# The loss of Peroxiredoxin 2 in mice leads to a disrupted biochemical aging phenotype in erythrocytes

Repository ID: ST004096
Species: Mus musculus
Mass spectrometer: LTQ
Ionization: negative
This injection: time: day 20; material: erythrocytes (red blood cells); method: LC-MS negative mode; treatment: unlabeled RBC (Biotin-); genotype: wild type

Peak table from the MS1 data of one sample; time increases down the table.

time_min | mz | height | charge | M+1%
4.37 | 472.3 | 1.2e3 | - | -
4.37 | 218.2 | 1.2e3 | - | -
4.37 | 260.1 | 9.3e2 | - | -
4.37 | 368.3 | 9.2e2 | - | -
4.38 | 246.1 | 1.6e3 | - | -
4.38 | 456.1 | 1.6e3 | - | -
4.38 | 327.2 | 1.1e3 | - | -
4.38 | 474.6 | 9.7e2 | - | -
4.38 | 663.1 | 9.5e2 | - | -
4.38 | 745.7 | 9.5e2 | - | -
4.39 | 534.2 | 9.1e3 | 1 | 24
4.39 | 617.4 | 3.0e3 | 1 | 60
4.39 | 639.8 | 1.6e3 | - | -
4.39 | 399.4 | 1.6e3 | - | -
4.39 | 268.4 | 1.2e3 | - | -
4.39 | 296.2 | 1.1e3 | - | -
4.39 | 190.3 | 4.1e3 | - | -
4.39 | 641.2 | 2.2e3 | - | -
4.39 | 259.1 | 1.4e3 | - | -
4.39 | 428.6 | 9.3e2 | - | -
4.40 | 225.1 | 2.8e3 | - | -
4.40 | 524.5 | 1.4e3 | - | -
4.40 | 498.2 | 1.2e3 | - | -
4.40 | 525.7 | 1.0e3 | - | -
4.40 | 523.3 | 9.3e2 | - | -
4.41 | 374.8 | 4.3e3 | - | -
4.41 | 364.2 | 2.2e3 | - | -
4.41 | 308.6 | 1.6e3 | - | -
4.41 | 373.8 | 1.5e3 | - | -
4.41 | 447.0 | 1.3e3 | - | -
4.41 | 568.6 | 1.2e3 | - | -
4.41 | 623.5 | 1.2e3 | - | -
4.41 | 402.2 | 9.7e2 | - | -
4.42 | 478.0 | 1.8e3 | - | -
4.42 | 348.7 | 1.7e3 | - | -
4.42 | 345.1 | 1.6e3 | - | -
4.42 | 447.8 | 1.6e3 | - | -
4.42 | 370.7 | 1.5e3 | - | -
4.42 | 326.6 | 1.5e3 | - | -
4.42 | 414.7 | 1.4e3 | - | -
4.42 | 413.4 | 1.3e3 | - | -
4.42 | 479.8 | 1.1e3 | - | -
4.42 | 427.5 | 9.7e2 | - | -
4.42 | 406.5 | 9.6e2 | - | -
4.42 | 455.0 | 9.6e2 | - | -
4.42 | 439.7 | 1.9e3 | - | -
4.42 | 264.6 | 1.7e3 | - | -
4.42 | 424.8 | 1.5e3 | - | -
4.42 | 434.7 | 1.2e3 | - | -
4.42 | 365.3 | 1.0e3 | - | -
4.42 | 500.8 | 9.7e2 | - | -
4.42 | 405.7 | 9.2e2 | - | -
4.43 | 206.2 | 5.4e3 | - | -
4.43 | 329.4 | 2.0e3 | - | -
4.43 | 433.7 | 1.4e3 | - | -
4.43 | 493.8 | 1.2e3 | - | -
4.43 | 438.6 | 1.1e3 | - | -
4.43 | 491.8 | 1.1e3 | - | -
4.43 | 460.7 | 1.1e3 | - | -
4.43 | 335.5 | 9.9e2 | - | -
4.43 | 377.2 | 9.7e2 | - | -
4.43 | 489.6 | 9.1e2 | - | -
4.44 | 394.9 | 1.2e3 | - | -
4.45 | 622.5 | 1.2e3 | - | -
4.45 | 621.4 | 1.2e3 | - | -
4.45 | 705.1 | 9.3e2 | - | -
4.46 | 361.8 | 8.2e3 | - | -
4.46 | 347.2 | 5.4e3 | - | -
4.46 | 431.9 | 4.8e3 | 1 | 22
4.46 | 257.2 | 4.4e3 | 1 | 28
4.46 | 515.7 | 2.1e3 | - | -
4.46 | 537.5 | 1.8e3 | - | -
4.46 | 216.1 | 1.6e3 | - | -
4.46 | 315.3 | 1.3e3 | - | -
4.46 | 360.7 | 1.2e3 | - | -
4.47 | 239.1 | 5.1e3 | - | -
4.47 | 536.9 | 1.1e3 | - | -
4.47 | 262.2 | 1.1e3 | - | -
4.48 | 367.5 | 1.7e3 | - | -
4.48 | 303.7 | 1.5e3 | - | -
4.48 | 363.1 | 1.3e3 | - | -
4.48 | 415.6 | 1.2e3 | - | -
4.48 | 508.5 | 1.1e3 | - | -
4.48 | 339.4 | 1.0e3 | - | -
4.48 | 309.3 | 1.0e3 | - | -
4.49 | 418.4 | 3.9e3 | - | -
4.49 | 396.2 | 1.7e3 | - | -
4.49 | 472.2 | 1.6e3 | - | -
4.49 | 308.5 | 1.4e3 | - | -
4.49 | 385.1 | 1.4e3 | - | -
4.49 | 523.7 | 1.2e3 | - | -
4.49 | 387.5 | 1.1e3 | - | -
4.49 | 550.6 | 1.3e3 | - | -
4.49 | 459.8 | 1.2e3 | - | -
4.49 | 274.3 | 1.2e3 | - | -
4.49 | 660.3 | 9.4e2 | - | -
4.50 | 364.4 | 2.1e3 | - | -
4.50 | 484.7 | 1.8e3 | - | -
4.50 | 513.4 | 1.4e3 | - | -
4.50 | 357.5 | 1.2e3 | - | -
4.50 | 586.0 | 1.2e3 | 1 | 39
4.50 | 358.7 | 1.1e3 | - | -
4.50 | 378.8 | 1.1e3 | - | -
4.50 | 434.2 | 1.1e3 | - | -
4.50 | 442.6 | 1.1e3 | - | -
4.50 | 497.1 | 9.4e2 | - | -
4.50 | 517.4 | 9.2e2 | - | -
4.51 | 474.5 | 1.9e3 | 1 | 48
4.51 | 524.3 | 1.7e3 | - | -
4.51 | 373.5 | 1.6e3 | - | -
4.51 | 417.0 | 1.5e3 | - | -
4.51 | 344.9 | 1.2e3 | - | -
4.51 | 437.4 | 1.2e3 | - | -
4.51 | 542.2 | 1.1e3 | - | -
4.51 | 628.4 | 1.1e3 | - | -
4.51 | 224.2 | 1.1e3 | - | -
4.51 | 389.7 | 1.0e3 | - | -
4.51 | 409.6 | 9.9e2 | - | -
4.52 | 372.7 | 2.2e3 | - | -
4.52 | 156.2 | 1.8e3 | - | -
4.52 | 443.6 | 1.3e3 | - | -
4.52 | 338.8 | 1.3e3 | - | -
4.52 | 495.6 | 1.1e3 | - | -
4.52 | 704.7 | 1.1e3 | - | -
4.52 | 555.2 | 1.0e3 | - | -
4.52 | 471.5 | 1.0e3 | - | -
4.52 | 520.1 | 9.7e2 | - | -
4.52 | 545.4 | 9.5e2 | - | -
4.52 | 228.2 | 4.3e3 | - | -
4.52 | 401.8 | 1.4e3 | - | -
4.52 | 502.7 | 1.3e3 | - | -
4.52 | 480.5 | 1.3e3 | - | -
4.52 | 562.7 | 1.2e3 | - | -
4.52 | 492.8 | 1.2e3 | - | -
4.52 | 528.2 | 1.1e3 | - | -
4.52 | 575.1 | 1.0e3 | - | -
4.53 | 507.1 | 1.6e3 | - | -
4.53 | 343.9 | 1.3e3 | - | -
4.53 | 419.1 | 1.2e3 | - | -
4.53 | 438.4 | 1.0e3 | - | -
4.53 | 350.2 | 1.0e3 | - | -
4.54 | 524.6 | 2.5e3 | - | -
4.54 | 456.6 | 2.3e3 | - | -
4.54 | 343.0 | 1.6e3 | - | -
4.54 | 429.7 | 1.5e3 | - | -
4.54 | 462.4 | 1.4e3 | - | -
4.54 | 303.3 | 1.3e3 | - | -
4.54 | 376.7 | 1.1e3 | - | -
4.54 | 586.3 | 1.0e3 | - | -
4.54 | 527.8 | 1.0e3 | - | -
4.55 | 334.6 | 6.7e3 | 1 | 19
4.55 | 457.2 | 6.6e3 | 1 | 27
4.55 | 395.9 | 1.9e3 | - | -
4.55 | 546.2 | 1.7e3 | - | -
4.55 | 301.2 | 1.7e3 | - | -
4.55 | 272.2 | 1.5e3 | - | -
4.55 | 597.3 | 1.3e3 | - | -
4.55 | 419.6 | 1.3e3 | - | -
4.55 | 539.8 | 1.1e3 | - | -
4.55 | 688.6 | 1.1e3 | - | -
4.55 | 451.9 | 9.3e2 | - | -
4.55 | 400.9 | 3.1e3 | - | -
4.55 | 578.0 | 2.9e3 | 1 | 39
4.55 | 268.0 | 1.7e3 | - | -
4.55 | 246.3 | 1.3e3 | - | -
4.55 | 615.7 | 1.1e3 | - | -
4.56 | 354.9 | 1.0e3 | - | -
4.56 | 646.0 | 1.0e3 | - | -
4.56 | 345.7 | 1.0e3 | - | -
4.56 | 466.6 | 9.7e2 | - | -
4.56 | 428.2 | 9.6e2 | - | -
4.56 | 408.8 | 9.3e2 | - | -
4.56 | 512.4 | 9.2e2 | - | -
4.57 | 105.9 | 3.7e3 | - | -
4.57 | 370.5 | 1.3e3 | - | -
4.57 | 371.7 | 1.0e3 | - | -
4.57 | 420.3 | 9.9e2 | - | -
4.57 | 687.6 | 9.7e2 | - | -
4.57 | 580.0 | 9.5e2 | - | -
4.57 | 353.8 | 9.3e2 | - | -
4.57 | 485.7 | 9.3e2 | - | -
4.58 | 174.3 | 9.2e3 | - | -
4.58 | 460.6 | 2.4e3 | - | -
4.58 | 266.9 | 1.8e3 | - | -
4.58 | 402.8 | 1.2e3 | - | -
4.58 | 378.5 | 1.1e3 | - | -
4.58 | 368.7 | 9.7e2 | - | -
4.58 | 380.2 | 9.4e2 | - | -
4.59 | 417.8 | 2.7e3 | - | -
4.59 | 449.0 | 1.2e3 | - | -
4.59 | 359.0 | 1.2e3 | - | -
4.59 | 426.5 | 1.1e3 | - | -
4.59 | 612.6 | 1.1e3 | - | -
4.59 | 698.9 | 1.0e3 | - | -
4.59 | 563.3 | 9.3e2 | - | -
4.59 | 459.5 | 1.6e3 | - | -
4.59 | 455.8 | 1.4e3 | - | -
4.59 | 473.9 | 1.4e3 | - | -
4.59 | 500.5 | 1.4e3 | - | -
4.59 | 413.9 | 1.1e3 | - | -
